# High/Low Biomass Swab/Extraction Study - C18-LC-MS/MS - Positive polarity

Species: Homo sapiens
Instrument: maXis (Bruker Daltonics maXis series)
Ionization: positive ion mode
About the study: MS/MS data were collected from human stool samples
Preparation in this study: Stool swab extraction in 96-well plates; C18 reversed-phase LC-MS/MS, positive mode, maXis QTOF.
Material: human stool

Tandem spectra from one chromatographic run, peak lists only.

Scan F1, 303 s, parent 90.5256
n|Mass|I(rel)
1|76.520|36
2|79.019|42
3|81.525|31
4|85.522|30
5|88.023|100
6|88.407|12
7|88.527|34
8|90.526|39

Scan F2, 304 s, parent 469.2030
n|Mass|I(rel)
1|105.035|24
2|164.113|23
3|211.068|23
4|241.080|22
5|261.112|29
6|265.089|21
7|280.162|22
8|295.242|26
9|357.199|24
10|389.150|23
11|391.660|21
12|396.127|21
13|409.187|23
14|469.209|100

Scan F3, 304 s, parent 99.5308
n|Mass|I(rel)
1|97.028|76
2|97.106|6
3|99.528|100

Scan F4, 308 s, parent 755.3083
n|Mass|I(rel)
1|117.072|14
2|155.104|14
3|196.121|15
4|225.154|17
5|273.082|16
6|374.027|15
7|397.222|16
8|557.563|16
9|575.253|26
10|619.338|14
11|635.270|15
12|695.300|33
13|753.419|21
14|755.310|100

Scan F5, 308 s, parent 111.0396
n|Mass|I(rel)
1|79.020|100
2|87.007|100
3|88.026|65
4|96.010|91
5|97.027|77
6|99.011|76

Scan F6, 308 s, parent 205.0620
n|Mass|I(rel)
1|89.085|70
2|105.035|58
3|124.887|54
4|130.085|57
5|140.080|56
6|142.057|60
7|144.996|58
8|149.015|82
9|172.093|67
10|185.130|70
11|192.112|84
12|193.099|58
13|194.108|66
14|195.050|100

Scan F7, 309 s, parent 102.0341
n|Mass|I(rel)
1|79.017|49
2|84.957|10
3|88.023|100
4|91.026|11
5|97.028|60
6|97.100|2
7|99.025|13
8|100.032|9
9|100.132|7

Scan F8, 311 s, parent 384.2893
n|Mass|I(rel)
1|148.123|7
2|163.073|7
3|175.113|15
4|181.081|7
5|191.115|6
6|192.068|7
7|215.088|7
8|283.169|79
9|284.169|24
10|301.223|7
11|339.233|100
12|339.274|11
13|340.236|16
14|353.211|7

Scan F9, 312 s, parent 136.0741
n|Mass|I(rel)
1|103.030|24
2|136.074|100

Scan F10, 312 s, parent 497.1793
n|Mass|I(rel)
1|167.009|6
2|211.027|6
3|233.077|19
4|234.093|6
5|235.101|6
6|261.109|19
7|267.156|7
8|381.096|13
9|382.099|8
10|416.224|6
11|441.187|6
12|472.231|6
13|494.319|7
14|497.177|100

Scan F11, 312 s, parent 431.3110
n|Mass|I(rel)
1|133.067|18
2|159.087|13
3|160.993|14
4|184.082|16
5|227.125|14
6|241.083|12
7|254.248|100
8|255.255|28
9|261.042|13
10|270.134|12
11|333.061|13
12|345.198|12
13|414.749|15
14|431.314|18

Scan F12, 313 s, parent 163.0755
n|Mass|I(rel)
1|84.957|15
2|105.034|66
3|106.036|17
4|110.973|23
5|121.971|17
6|129.993|30
7|139.984|47
8|143.997|9
9|153.049|18
10|163.073|100

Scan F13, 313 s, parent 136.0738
n|Mass|I(rel)
1|94.068|23
2|110.085|32
3|124.049|23
4|129.092|23
5|136.075|100

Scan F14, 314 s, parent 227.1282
n|Mass|I(rel)
1|83.086|81
2|95.085|59
3|99.124|53
4|115.093|62
5|143.037|57
6|149.064|55
7|155.001|53
8|155.105|100
9|167.086|58
10|168.041|56
11|185.097|55
12|195.102|62
13|204.138|53
14|227.125|93

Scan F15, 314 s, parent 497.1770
n|Mass|I(rel)
1|111.120|13
2|233.078|9
3|261.107|23
4|275.206|8
5|277.070|7
6|279.065|9
7|311.130|9
8|380.193|8
9|380.425|8
10|381.093|8
11|389.091|7
12|435.851|8
13|495.301|10
14|497.178|100

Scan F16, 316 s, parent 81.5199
n|Mass|I(rel)
1|79.019|100
2|79.374|22

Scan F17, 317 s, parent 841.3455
n|Mass|I(rel)
1|176.081|14
2|181.102|14
3|197.139|17
4|422.195|16
5|481.219|20
6|489.380|14
7|602.263|16
8|655.297|14
9|661.289|16
10|721.290|15
11|721.325|22
12|781.321|25
13|782.332|20
14|841.349|100

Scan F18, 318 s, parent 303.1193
n|Mass|I(rel)
1|98.978|29
2|113.060|35
3|121.033|28
4|125.091|36
5|136.929|33
6|163.073|27
7|208.097|30
8|231.169|27
9|249.047|31
10|256.191|29
11|265.110|26
12|284.196|27
13|298.269|35
14|303.124|100

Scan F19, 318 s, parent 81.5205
n|Mass|I(rel)
1|79.021|100

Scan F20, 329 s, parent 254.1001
n|Mass|I(rel)
1|95.089|48
2|99.085|35
3|133.106|38
4|163.077|58
5|195.136|36
6|204.127|42
7|206.172|38
8|213.118|39
9|215.111|36
10|217.125|35
11|229.079|47
12|235.139|39
13|237.194|41
14|254.103|100

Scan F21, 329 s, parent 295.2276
n|Mass|I(rel)
1|95.083|99
2|147.119|100
3|149.136|91
4|151.114|93
5|193.125|94
6|206.186|90
7|225.226|93
8|236.025|87
9|237.929|87
10|258.185|88
11|265.112|90
12|276.193|87
13|277.215|99
14|285.129|87

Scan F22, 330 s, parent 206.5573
n|Mass|I(rel)
1|105.034|100
2|106.039|6
3|160.991|34
4|161.995|5
5|177.109|6
6|179.001|18
7|180.004|9
8|193.841|7
9|194.977|7
10|195.048|38
11|196.045|12
12|197.012|16
13|197.157|6
14|204.054|40

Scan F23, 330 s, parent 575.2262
n|Mass|I(rel)
1|143.108|7
2|149.061|20
3|171.098|15
4|227.129|11
5|235.885|7
6|261.109|42
7|262.113|9
8|285.781|8
9|334.102|7
10|337.106|100
11|401.217|10
12|417.169|7
13|557.351|10
14|573.324|11

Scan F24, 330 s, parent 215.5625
n|Mass|I(rel)
1|105.034|100
2|106.036|54
3|160.989|57
4|161.023|49
5|176.065|16
6|179.003|27
7|186.040|40
8|195.045|42
9|197.007|35
10|197.191|36
11|202.118|43
12|204.022|16
13|204.056|45
14|207.061|47

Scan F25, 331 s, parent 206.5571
n|Mass|I(rel)
1|105.033|100
2|105.056|7
3|106.037|8
4|107.037|7
5|160.991|30
6|161.021|7
7|161.990|10
8|179.001|47
9|180.003|8
10|186.045|19
11|195.049|39
12|196.064|9
13|197.010|44
14|204.054|21

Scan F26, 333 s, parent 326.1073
n|Mass|I(rel)
1|105.034|43
2|105.056|12
3|106.038|24
4|112.082|11
5|149.063|100
6|171.101|9
7|180.172|10
8|189.035|10
9|197.023|9
10|199.967|9
11|269.092|9
12|285.060|11
13|311.077|9
14|326.108|51

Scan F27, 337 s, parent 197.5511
n|Mass|I(rel)
1|77.038|18
2|96.049|18
3|105.033|87
4|119.092|12
5|121.101|20
6|139.113|16
7|160.990|64
8|161.988|15
9|163.020|11
10|165.991|18
11|172.094|21
12|179.000|100
13|191.074|17
14|195.049|18

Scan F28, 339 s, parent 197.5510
n|Mass|I(rel)
1|105.034|100
2|110.033|13
3|130.831|14
4|138.062|10
5|149.080|22
6|151.109|10
7|153.125|16
8|160.988|19
9|176.062|18
10|179.000|23
11|181.092|12
12|182.083|18
13|189.040|16
14|195.052|15

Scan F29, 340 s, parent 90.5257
n|Mass|I(rel)
1|79.014|19
2|79.027|19
3|80.624|12
4|87.503|35
5|88.025|100
6|90.526|48

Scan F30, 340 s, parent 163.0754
n|Mass|I(rel)
1|91.051|16
2|97.987|11
3|105.033|75
4|105.052|25
5|110.037|14
6|121.969|16
7|133.064|16
8|139.984|16
9|143.995|19
10|150.972|14
11|161.056|23
12|163.078|100

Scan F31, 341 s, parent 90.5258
n|Mass|I(rel)
1|76.513|21
2|79.018|35
3|79.520|20
4|81.120|4
5|82.792|2
6|85.523|24
7|87.503|17
8|88.023|100
9|88.385|4
10|88.526|18
11|90.524|28

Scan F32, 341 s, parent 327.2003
n|Mass|I(rel)
1|107.048|67
2|109.013|74
3|109.099|51
4|133.089|51
5|185.023|82
6|251.226|54
7|255.066|58
8|264.099|64
9|273.194|81
10|284.163|59
11|291.245|57
12|300.171|51
13|307.201|59
14|327.197|100

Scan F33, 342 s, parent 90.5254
n|Mass|I(rel)
1|79.017|25
2|88.022|100

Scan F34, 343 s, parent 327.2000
n|Mass|I(rel)
1|109.065|42
2|119.081|38
3|141.038|46
4|185.033|38
5|195.051|38
6|196.070|53
7|262.180|42
8|275.196|58
9|291.197|54
10|298.141|45
11|305.138|43
12|309.232|40
13|314.228|42
14|327.201|100

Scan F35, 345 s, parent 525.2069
n|Mass|I(rel)
1|236.985|10
2|261.115|24
3|282.156|10
4|306.992|10
5|320.258|11
6|337.103|13
7|383.156|11
8|403.171|9
9|409.120|16
10|417.239|10
11|460.202|10
12|497.205|9
13|523.329|11
14|525.207|100

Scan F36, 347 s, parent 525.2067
n|Mass|I(rel)
1|91.059|11
2|177.098|11
3|191.184|10
4|212.091|10
5|261.108|17
6|305.097|20
7|331.296|10
8|337.098|12
9|388.036|10
10|403.167|11
11|405.016|11
12|507.310|17
13|523.312|11
14|525.207|100

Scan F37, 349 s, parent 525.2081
n|Mass|I(rel)
1|155.109|12
2|179.109|12
3|181.108|12
4|261.110|23
5|305.101|18
6|321.208|15
7|324.108|13
8|337.099|18
9|404.183|18
10|409.123|14
11|460.065|14
12|484.361|12
13|523.301|14
14|525.210|100

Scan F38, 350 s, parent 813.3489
n|Mass|I(rel)
1|163.119|30
2|177.122|25
3|349.209|23
4|397.278|24
5|453.271|23
6|573.282|23
7|633.287|34
8|634.308|26
9|649.153|23
10|712.302|23
11|753.338|33
12|754.348|26
13|811.496|30
14|813.350|100

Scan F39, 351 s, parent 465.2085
n|Mass|I(rel)
1|255.000|38
2|267.132|39
3|275.885|38
4|297.182|38
5|351.128|41
6|365.148|79
7|402.168|39
8|403.165|51
9|419.179|64
10|424.181|82
11|442.189|100
12|442.282|40
13|443.203|38
14|460.200|54

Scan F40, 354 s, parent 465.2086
n|Mass|I(rel)
1|181.105|32
2|183.039|32
3|184.079|32
4|200.113|35
5|257.039|33
6|265.073|35
7|295.231|32
8|307.298|32
9|365.140|100
10|383.156|42
11|386.198|34
12|419.175|71
13|424.172|36
14|442.186|95

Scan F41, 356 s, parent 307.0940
n|Mass|I(rel)
1|99.079|12
2|113.099|13
3|163.073|13
4|164.082|22
5|165.087|14
6|179.104|20
7|193.123|32
8|204.172|12
9|245.188|14
10|251.165|10
11|289.216|13
12|291.192|26
13|305.304|13
14|307.094|100

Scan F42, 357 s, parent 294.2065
n|Mass|I(rel)
1|95.088|13
2|97.064|16
3|109.096|18
4|112.037|14
5|149.131|14
6|176.099|15
7|181.068|17
8|185.154|13
9|229.992|16
10|266.291|14
11|277.214|16
12|279.233|28
13|285.058|14
14|294.203|100

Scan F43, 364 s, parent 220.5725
n|Mass|I(rel)
1|105.033|100
2|106.034|27
3|150.140|16
4|160.990|48
5|179.002|73
6|179.029|17
7|197.009|61
8|200.063|16
9|208.100|14
10|208.982|20
11|209.064|76
12|209.117|16
13|216.027|23
14|218.071|34

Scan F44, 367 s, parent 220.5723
n|Mass|I(rel)
1|100.990|19
2|105.034|61
3|122.968|20
4|160.992|17
5|179.001|47
6|181.089|31
7|197.008|38
8|199.057|17
9|201.135|21
10|202.129|17
11|209.066|100
12|210.072|19
13|215.026|29
14|218.069|18

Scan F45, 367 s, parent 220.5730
n|Mass|I(rel)
1|105.034|100
2|106.038|18
3|150.992|19
4|160.991|44
5|161.132|20
6|162.059|21
7|168.113|23
8|179.002|44
9|200.065|20
10|204.184|19
11|209.065|59
12|212.987|25
13|215.024|26
14|218.078|22

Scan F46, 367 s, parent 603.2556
n|Mass|I(rel)
1|137.136|8
2|184.098|5
3|205.100|6
4|261.109|100
5|319.117|7
6|331.188|7
7|365.136|69
8|366.141|29
9|366.201|5
10|395.249|6
11|436.262|6
12|437.870|6
13|471.134|6
14|601.452|6

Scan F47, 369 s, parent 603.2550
n|Mass|I(rel)
1|125.100|7
2|163.073|10
3|165.098|7
4|261.111|83
5|262.114|15
6|263.122|10
7|362.127|7
8|365.137|100
9|366.139|40
10|425.344|18
11|425.798|7
12|433.687|6
13|526.232|8
14|601.393|12

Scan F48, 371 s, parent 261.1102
n|Mass|I(rel)
1|76.983|47
2|95.088|100
3|109.100|63
4|113.099|86
5|162.890|55
6|169.112|62
7|184.101|66
8|215.017|59
9|217.198|68
10|230.076|79
11|232.083|67
12|243.196|66
13|245.232|70
14|259.288|70

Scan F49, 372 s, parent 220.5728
n|Mass|I(rel)
1|105.034|100
2|106.036|20
3|160.990|33
4|163.076|32
5|164.085|8
6|168.996|7
7|179.002|30
8|182.975|7
9|197.011|42
10|209.064|83
11|210.065|12
12|215.022|18
13|218.069|29
14|219.034|7

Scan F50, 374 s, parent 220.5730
n|Mass|I(rel)
1|105.034|89
2|106.033|14
3|135.028|7
4|160.991|40
5|163.075|30
6|179.002|37
7|180.001|9
8|197.012|30
9|200.056|11
10|209.064|100
11|209.132|7
12|210.064|11
13|215.022|23
14|218.071|25

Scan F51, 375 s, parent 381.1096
n|Mass|I(rel)
1|127.111|16
2|175.148|16
3|237.153|19
4|277.214|16
5|285.109|18
6|301.271|18
7|318.173|10
8|341.220|11
9|342.212|12
10|363.298|13
11|365.273|12
12|373.212|12
13|379.143|11
14|381.109|100

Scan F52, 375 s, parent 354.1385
n|Mass|I(rel)
1|105.034|100
2|131.088|9
3|163.077|94
4|164.079|11
5|165.001|7
6|177.095|11
7|239.086|7
8|282.112|9
9|293.119|21
10|307.086|9
11|321.230|9
12|331.299|7
13|342.090|7
14|354.136|82

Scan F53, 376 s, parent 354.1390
n|Mass|I(rel)
1|99.063|14
2|99.082|25
3|105.033|84
4|106.037|18
5|163.077|100
6|164.080|9
7|177.093|11
8|264.270|10
9|281.128|11
10|293.122|36
11|303.072|15
12|331.301|13
13|339.287|10
14|354.139|44

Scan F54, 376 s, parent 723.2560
n|Mass|I(rel)
1|109.067|2
2|195.074|3
3|277.185|2
4|290.238|3
5|346.229|3
6|365.364|2
7|379.155|8
8|379.429|2
9|381.110|100
10|382.110|21
11|383.107|13
12|384.104|3
13|707.376|3
14|721.448|3

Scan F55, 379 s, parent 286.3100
n|Mass|I(rel)
1|97.078|5
2|99.085|5
3|101.943|6
4|134.107|4
5|136.086|4
6|163.071|4
7|171.086|4
8|179.011|5
9|185.092|4
10|191.022|4
11|229.956|7
12|239.169|5
13|284.332|17
14|286.312|100

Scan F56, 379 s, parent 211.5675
n|Mass|I(rel)
1|105.034|100
2|127.110|19
3|129.051|21
4|132.982|20
5|140.106|20
6|149.061|41
7|160.991|47
8|180.002|17
9|185.046|17
10|193.113|20
11|197.015|36
12|201.102|17
13|203.077|20
14|209.064|35

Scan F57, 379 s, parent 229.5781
n|Mass|I(rel)
1|77.932|30
2|83.087|29
3|105.035|58
4|111.132|30
5|152.120|40
6|163.076|32
7|164.860|28
8|165.169|35
9|179.003|67
10|187.069|37
11|193.155|33
12|197.011|100
13|209.065|72
14|218.067|34

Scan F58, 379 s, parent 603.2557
n|Mass|I(rel)
1|105.035|7
2|177.114|8
3|189.109|7
4|199.152|7
5|200.060|7
6|213.118|9
7|261.110|23
8|343.346|7
9|365.136|100
10|365.205|8
11|366.140|25
12|379.170|7
13|425.343|10
14|435.722|8

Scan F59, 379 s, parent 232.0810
n|Mass|I(rel)
1|105.034|71
2|106.036|13
3|160.990|45
4|162.987|7
5|163.077|16
6|172.098|17
7|175.010|5
8|179.001|42
9|197.011|30
10|200.062|6
11|209.066|100
12|215.023|17
13|218.070|22
14|221.075|10

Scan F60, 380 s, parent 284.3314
n|Mass|I(rel)
1|83.083|1
2|126.083|1
3|130.081|1
4|141.132|1
5|143.878|1
6|162.194|1
7|163.083|1
8|163.109|1
9|237.223|1
10|238.227|1
11|264.174|1
12|265.231|1
13|267.230|1
14|284.332|100
